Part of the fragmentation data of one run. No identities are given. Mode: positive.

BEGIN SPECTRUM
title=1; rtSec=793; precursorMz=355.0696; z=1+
m/e,abundance
59.0303,519
73.0475,999
74.0461,393
171.0818,241
206.9989,176
250.9670,741
252.9638,610
END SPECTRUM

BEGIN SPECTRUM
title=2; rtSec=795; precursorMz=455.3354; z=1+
m/e,abundance
73.0470,557
86.0973,225
308.0479,341
411.2284,43
455.3370,999
END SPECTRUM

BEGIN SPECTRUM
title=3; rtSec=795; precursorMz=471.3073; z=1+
m/e,abundance
141.0533,330
293.0227,484
307.0888,31
414.2147,107
471.3120,999
END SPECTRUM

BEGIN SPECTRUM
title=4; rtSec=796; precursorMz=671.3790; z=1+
m/e,abundance
99.0693,46
119.0870,180
141.1139,999
143.1204,86
144.0812,107
221.1410,82
253.1611,44
385.2202,48
529.2584,58
531.2739,302
532.2809,47
569.8461,52
574.3475,44
596.2066,54
601.3326,120
END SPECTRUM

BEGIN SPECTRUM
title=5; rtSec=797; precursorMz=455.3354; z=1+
m/e,abundance
71.0483,344
107.0848,999
170.1835,50
224.9958,998
278.8032,106
END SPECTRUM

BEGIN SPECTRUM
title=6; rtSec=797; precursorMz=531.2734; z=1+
m/e,abundance
91.0535,109
117.0668,51
119.0844,999
120.0888,167
133.0646,54
END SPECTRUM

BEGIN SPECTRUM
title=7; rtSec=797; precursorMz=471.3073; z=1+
m/e,abundance
57.0692,516
59.0471,999
87.0426,561
113.0592,398
249.1490,546
327.9640,602
336.3226,177
387.9373,285
471.3110,539
END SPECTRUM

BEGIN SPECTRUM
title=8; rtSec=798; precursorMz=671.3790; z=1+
m/e,abundance
59.0469,274
69.0688,326
86.1037,632
110.1041,440
112.0855,290
119.0834,770
134.0697,412
141.1120,999
171.1152,265
387.2647,238
END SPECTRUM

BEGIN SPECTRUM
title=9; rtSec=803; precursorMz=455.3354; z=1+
m/e,abundance
90.9771,47
99.0439,70
119.0608,30
315.1609,133
343.8348,85
376.9961,45
410.1384,40
455.3354,999
END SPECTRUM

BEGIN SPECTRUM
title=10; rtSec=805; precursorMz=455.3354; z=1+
m/e,abundance
113.0581,206
121.0645,69
455.3355,999
END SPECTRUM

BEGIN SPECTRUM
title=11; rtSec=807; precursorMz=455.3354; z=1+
m/e,abundance
89.0586,331
101.0588,313
283.2399,60
313.9859,165
315.1523,34
341.2100,159
369.1422,351
395.3217,182
420.1091,214
441.3171,150
455.3335,999
END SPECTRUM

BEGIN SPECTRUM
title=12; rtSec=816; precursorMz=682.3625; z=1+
m/e,abundance
177.1073,255
256.1694,352
257.2437,127
298.3086,276
309.9907,92
483.7655,77
575.3630,37
581.2375,311
605.2659,68
609.1923,210
637.3054,661
637.3644,85
638.3123,188
639.3040,139
682.3620,999
END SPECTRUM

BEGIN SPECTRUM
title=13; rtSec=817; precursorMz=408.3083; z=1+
m/e,abundance
81.0176,420
94.0235,451
136.0736,152
153.1270,288
164.1038,456
178.1168,190
248.1606,180
250.1778,999
250.8198,92
251.1779,242
266.1719,185
362.3046,178
394.0315,71
END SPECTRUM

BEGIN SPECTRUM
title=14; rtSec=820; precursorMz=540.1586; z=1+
m/e,abundance
73.0471,999
74.0483,117
190.9992,104
193.0163,43
207.0334,524
208.0316,106
209.0273,122
248.9851,57
249.9849,52
265.0177,144
267.0138,98
267.9968,64
281.0483,114
282.0517,160
469.3712,102
END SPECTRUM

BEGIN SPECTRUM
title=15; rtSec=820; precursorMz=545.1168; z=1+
m/e,abundance
115.0756,381
133.0835,300
169.0862,268
184.0741,190
190.0789,125
220.9359,97
285.0565,80
309.1911,82
357.1646,26
420.0272,192
505.1478,83
529.1506,73
531.2631,109
541.3918,131
545.1131,999
END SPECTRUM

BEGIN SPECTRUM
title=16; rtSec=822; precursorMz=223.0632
m/e,abundance
57.0699,230
88.9515,243
99.9711,214
123.1184,346
132.0869,159
136.1250,57
165.0477,384
169.0997,204
190.9996,66
196.0853,108
207.0322,999
207.0924,453
END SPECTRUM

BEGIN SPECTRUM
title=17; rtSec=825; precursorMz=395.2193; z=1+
m/e,abundance
91.0536,236
139.0035,210
141.9605,223
148.0867,76
158.9953,912
170.0038,186
170.9950,695
173.0108,999
175.0057,90
180.9255,240
182.0487,89
185.0083,587
189.0173,347
197.1567,212
202.0225,252
210.0870,308
244.0697,87
245.0818,255
261.8975,151
281.1098,66
310.1588,209
313.1692,726
314.1682,910
315.1674,477
317.1565,112
337.1201,107
379.2269,344
END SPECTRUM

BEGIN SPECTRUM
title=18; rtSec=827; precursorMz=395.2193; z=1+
m/e,abundance
55.0548,450
96.9599,300
98.9615,999
98.9741,519
100.9590,54
112.9910,102
114.9877,50
125.9857,228
127.0049,221
139.0048,193
156.9799,313
167.0724,53
170.9945,147
213.0407,119
238.1092,166
251.1409,55
END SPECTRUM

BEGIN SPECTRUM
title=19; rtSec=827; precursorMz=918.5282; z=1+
m/e,abundance
123.0801,83
250.7280,27
588.9200,36
770.9524,64
782.6183,26
783.6100,58
844.5259,10
918.5272,999
END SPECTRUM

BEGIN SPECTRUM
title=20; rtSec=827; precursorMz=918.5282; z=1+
m/e,abundance
71.0868,320
89.0621,122
146.0933,251
175.0948,168
182.0451,102
269.2840,113
489.2237,115
558.0827,107
783.5322,100
828.5266,95
838.9816,73
918.5289,999
END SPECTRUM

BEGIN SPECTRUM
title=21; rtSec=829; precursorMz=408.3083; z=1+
m/e,abundance
81.0176,999
94.0250,302
116.9459,269
150.1327,334
155.9870,182
171.1059,57
230.1265,378
239.9718,196
363.1772,143
386.9590,89
END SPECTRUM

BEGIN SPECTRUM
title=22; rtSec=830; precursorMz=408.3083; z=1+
m/e,abundance
71.0484,258
81.0183,999
109.0493,72
150.0855,289
151.0950,187
152.1458,45
165.1077,64
175.1464,144
178.1181,263
192.1333,73
221.1753,357
250.1762,789
265.1063,51
266.1764,97
267.1698,137
269.1109,117
331.1874,69
360.0145,100
362.3043,89
363.2183,65
363.2979,144
364.3028,89
387.9660,198
END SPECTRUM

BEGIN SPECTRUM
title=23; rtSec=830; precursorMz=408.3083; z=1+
m/e,abundance
69.0693,879
81.0184,252
84.9573,999
94.0237,54
95.0305,238
127.9618,239
134.0653,260
176.9407,384
209.1324,452
236.9493,335
328.9651,180
END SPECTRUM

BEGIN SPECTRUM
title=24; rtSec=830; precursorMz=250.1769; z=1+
m/e,abundance
79.0531,279
102.0902,999
102.1194,45
177.1630,388
225.1664,755
232.1747,397
233.1889,56
235.9978,453
END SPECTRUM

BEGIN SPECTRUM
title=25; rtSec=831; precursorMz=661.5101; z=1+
m/e,abundance
133.0852,28
378.2131,361
389.9633,110
397.2437,23
403.6851,101
452.3961,112
474.3616,89
604.2688,182
620.3907,28
647.4236,122
661.5121,999
END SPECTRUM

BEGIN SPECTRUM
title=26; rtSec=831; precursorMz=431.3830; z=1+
m/e,abundance
59.0475,539
73.0441,784
89.0626,67
90.0610,468
96.0877,424
98.1037,387
119.0861,284
133.0498,257
133.0873,247
135.0777,438
175.1477,319
208.0331,344
224.0676,530
242.2626,638
317.1978,109
327.9650,999
343.0171,281
387.9673,497
END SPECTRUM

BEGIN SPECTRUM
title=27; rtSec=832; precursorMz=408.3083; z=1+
m/e,abundance
55.0553,870
81.0197,482
105.0700,767
175.9351,330
181.0970,621
349.8080,999
349.8526,42
END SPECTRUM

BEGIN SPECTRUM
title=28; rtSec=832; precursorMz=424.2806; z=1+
m/e,abundance
62.8887,357
87.0428,999
97.1019,149
133.0857,450
141.0945,139
185.1128,801
246.9211,214
408.1696,364
END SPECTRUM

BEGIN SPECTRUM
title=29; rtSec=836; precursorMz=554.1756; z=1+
m/e,abundance
73.0472,999
74.0482,88
147.0653,59
149.0437,43
207.0321,467
208.0327,90
209.0298,75
223.0624,393
224.0638,125
266.9987,461
267.9981,130
268.9962,100
281.0495,461
282.0516,174
283.0507,46
355.0697,112
END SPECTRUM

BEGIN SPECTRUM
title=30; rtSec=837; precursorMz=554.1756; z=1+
m/e,abundance
73.0470,67
223.0639,452
224.0638,109
225.0602,132
266.9984,50
281.0515,151
282.0518,53
297.0815,170
298.0821,56
355.0693,999
356.0691,429
357.0686,166
358.0657,46
371.1004,656
372.1014,307
373.0983,138
374.0988,40
END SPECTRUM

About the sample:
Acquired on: 6545 Q-TOF LC/MS
Study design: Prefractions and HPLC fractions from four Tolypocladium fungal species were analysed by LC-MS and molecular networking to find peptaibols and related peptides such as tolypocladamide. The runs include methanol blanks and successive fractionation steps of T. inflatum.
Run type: blank
Dataset: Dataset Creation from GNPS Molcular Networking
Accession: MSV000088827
